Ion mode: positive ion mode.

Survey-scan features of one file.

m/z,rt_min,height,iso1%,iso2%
108.966,11.27,2.0e0,-,-
635.203,11.28,1.2e1,-,-
101.073,11.29,8.9e0,-,-
565.196,11.29,4.1e0,-,-
1129.328,11.29,2.0e0,-,-
142.965,11.30,7.5e0,-,-
469.105,11.30,7.1e0,-,-
498.329,11.30,4.1e0,-,-
277.213,11.30,4.0e0,-,-
128.952,11.31,2.9e1,-,-
243.888,11.31,1.2e1,-,-
114.970,11.31,1.0e1,-,-
392.194,11.31,5.1e0,-,-
309.206,11.32,6.7e0,-,-
282.916,11.32,6.1e0,-,-
467.340,11.32,2.0e0,-,-
145.933,11.33,1.0e1,-,-
560.189,11.33,9.1e0,-,-
184.987,11.34,3.1e1,-,-
109.020,11.34,6.1e0,-,-
111.978,11.35,1.4e1,-,-
158.002,11.35,1.2e1,-,-
383.133,11.35,3.0e0,-,-
111.521,11.36,2.8e1,-,-
143.961,11.36,2.5e1,-,-
115.118,11.36,3.0e0,-,-
167.989,11.36,3.0e0,-,-
412.219,11.36,1.3e1,-,-
452.244,11.36,1.2e1,-,-
519.873,11.37,5.1e0,-,-
131.937,11.37,3.0e0,-,-
182.974,11.38,2.3e1,-,-
140.998,11.38,1.4e1,-,-
632.198,11.38,1.3e1,-,-
470.246,11.38,1.0e1,-,-
313.915,11.38,7.1e0,-,-
108.969,11.38,4.1e0,-,-
223.994,11.39,9.1e0,-,-
145.958,11.40,1.4e1,-,-
140.960,11.41,1.4e1,-,-
100.961,11.41,5.1e0,-,-
287.631,11.42,1.1e1,-,-
142.992,11.42,8.1e0,-,-
529.260,11.42,8.1e0,-,-
101.511,11.42,8.1e0,-,-
480.311,11.42,7.1e0,-,-
286.884,11.42,5.1e0,-,-
111.437,11.42,2.0e0,-,-
128.955,11.43,2.8e1,-,-
201.012,11.43,6.1e0,-,-
313.898,11.43,6.1e0,-,-
138.975,11.43,5.1e0,-,-
109.019,11.43,3.0e0,-,-
635.214,11.44,1.4e1,-,-
102.015,11.44,3.0e0,-,-
452.241,11.45,1.4e1,-,-
101.073,11.45,6.9e0,-,-
241.881,11.46,1.6e1,-,-
243.224,11.46,8.1e0,-,-
101.507,11.46,6.1e0,-,-
601.256,11.46,5.1e0,-,-
559.178,11.46,5.1e0,-,-
471.250,11.46,5.1e0,-,-
113.515,11.46,3.0e0,-,-
143.046,11.47,6.1e0,-,-
102.511,11.47,3.0e0,-,-
114.015,11.47,6.1e0,-,-
101.014,11.47,4.1e0,-,-
110.521,11.49,5.1e0,-,-
109.112,11.49,2.0e0,-,-
479.299,11.50,3.1e1,-,-
158.000,11.50,1.0e1,-,-
223.985,11.50,9.1e0,-,-
393.197,11.50,4.1e0,-,-
139.994,11.51,3.6e1,-,-
156.987,11.51,1.2e1,-,-
100.011,11.51,1.2e1,-,-
184.987,11.52,2.8e1,-,-
112.519,11.52,1.9e1,-,-
129.961,11.52,4.1e0,-,-
278.901,11.52,4.1e0,-,-
140.994,11.53,1.9e1,-,-
158.007,11.53,1.0e1,-,-
163.996,11.53,5.1e0,-,-
546.365,11.53,4.1e0,-,-
479.290,11.53,3.0e1,-,-
184.991,11.53,2.6e1,-,-
101.510,11.53,5.1e0,-,-
153.023,11.53,3.0e0,-,-
337.162,11.54,5.1e0,-,-
171.992,11.55,1.0e1,-,-
144.985,11.55,9.5e0,-,-
537.303,11.56,1.9e1,-,-
299.910,11.56,2.0e0,-,-
143.962,11.57,2.4e1,-,-
469.231,11.57,2.3e1,-,-
101.959,11.57,4.1e0,-,-
145.957,11.58,1.1e1,-,-
497.332,11.58,7.9e0,-,-
100.508,11.59,2.8e1,-,-
354.266,11.59,1.4e1,-,-
452.246,11.59,7.1e0,-,-
287.623,11.60,7.5e0,-,-
242.887,11.60,5.1e0,-,-
114.971,11.61,7.1e0,-,-
286.907,11.61,5.1e0,-,-
112.112,11.61,3.0e0,-,-
204.135,11.61,3.0e0,-,-
101.012,11.62,5.1e0,-,-
102.099,11.62,4.1e0,-,-
139.991,11.63,3.6e1,-,-
538.304,11.64,8.1e0,-,-
288.632,11.64,5.1e0,-,-
140.996,11.64,2.4e1,-,-
142.991,11.65,9.1e0,-,-
113.014,11.66,1.5e1,-,-
125.966,11.66,1.1e1,-,-
110.520,11.66,7.1e0,-,-
112.949,11.67,6.1e0,-,-
185.983,11.67,6.1e0,-,-
636.260,11.67,3.0e0,-,-
147.963,11.68,6.1e0,-,-
523.286,11.69,1.4e1,-,-
114.073,11.69,2.0e0,-,-
102.504,11.69,3.0e0,-,-
143.961,11.70,3.4e1,-,-
241.887,11.70,2.3e1,-,-
156.967,11.70,9.1e0,-,-
100.951,11.70,3.0e0,-,-
354.280,11.71,1.1e1,-,-
489.263,11.72,2.9e1,-,-
487.265,11.72,5.6e0,-,-
140.463,11.72,2.0e0,-,-
169.979,11.73,1.0e1,-,-
568.228,11.73,6.1e0,-,-
102.094,11.73,4.1e0,-,-
635.206,11.74,1.5e1,-,-
137.985,11.74,5.1e0,-,-
515.318,11.74,2.0e0,-,-
580.284,11.75,8.1e0,-,-
636.194,11.75,6.1e0,-,-
127.974,11.75,3.0e0,-,-
144.986,11.75,1.2e1,-,-
538.325,11.75,6.1e0,-,-
433.220,11.75,6.1e0,-,-
125.960,11.75,6.0e0,-,-
115.966,11.76,2.7e1,-,-
101.070,11.76,1.2e1,-,-
169.979,11.76,1.0e1,-,-
537.300,11.76,9.2e0,-,-
117.960,11.76,8.1e0,-,-
633.211,11.76,7.1e0,-,-
154.985,11.77,1.7e1,-,-
142.994,11.77,9.1e0,-,-
515.318,11.77,2.0e0,-,-
130.970,11.78,2.4e1,-,-
184.988,11.79,3.6e1,-,-
241.891,11.80,2.3e1,-,-
113.018,11.80,1.9e1,-,-
313.919,11.80,6.1e0,-,-
102.036,11.80,5.1e0,-,-
102.509,11.80,5.1e0,-,-
112.519,11.80,2.0e1,-,-
101.510,11.80,6.1e0,-,-
112.557,11.80,3.0e0,-,-
523.310,11.81,8.1e0,-,-
415.213,11.81,7.1e0,-,-
187.974,11.81,5.1e0,-,-
114.975,11.81,3.0e0,-,-
489.256,11.82,1.8e1,-,-
159.975,11.82,1.0e1,-,-
254.918,11.82,6.1e0,-,-
522.291,11.83,2.1e1,-,-
335.262,11.84,3.2e1,-,-
542.408,11.84,3.0e0,-,-
158.006,11.85,1.5e1,-,-
125.970,11.85,7.7e0,-,-
167.984,11.85,5.1e0,-,-
112.408,11.85,2.0e0,-,-
498.400,11.86,1.6e1,-,-
138.981,11.86,1.0e1,-,-
528.406,11.87,2.0e1,-,-
147.963,11.87,5.1e0,-,-
200.994,11.88,5.1e0,-,-
109.516,11.88,5.1e0,-,-
130.008,11.89,4.1e0,-,-
500.394,11.89,3.0e0,-,-
145.954,11.90,1.2e1,-,-
256.915,11.90,8.1e0,-,-
119.956,11.90,6.1e0,-,-
163.999,11.90,5.1e0,-,-
111.982,11.91,1.8e1,-,-
148.962,11.91,3.0e0,-,-
291.256,11.91,3.2e1,-,-
467.376,11.91,1.1e1,-,-
100.016,11.91,8.1e0,-,-
486.385,11.91,4.1e0,-,-
151.981,11.91,3.0e0,-,-
195.986,11.91,3.0e0,-,-
102.012,11.92,4.1e0,-,-
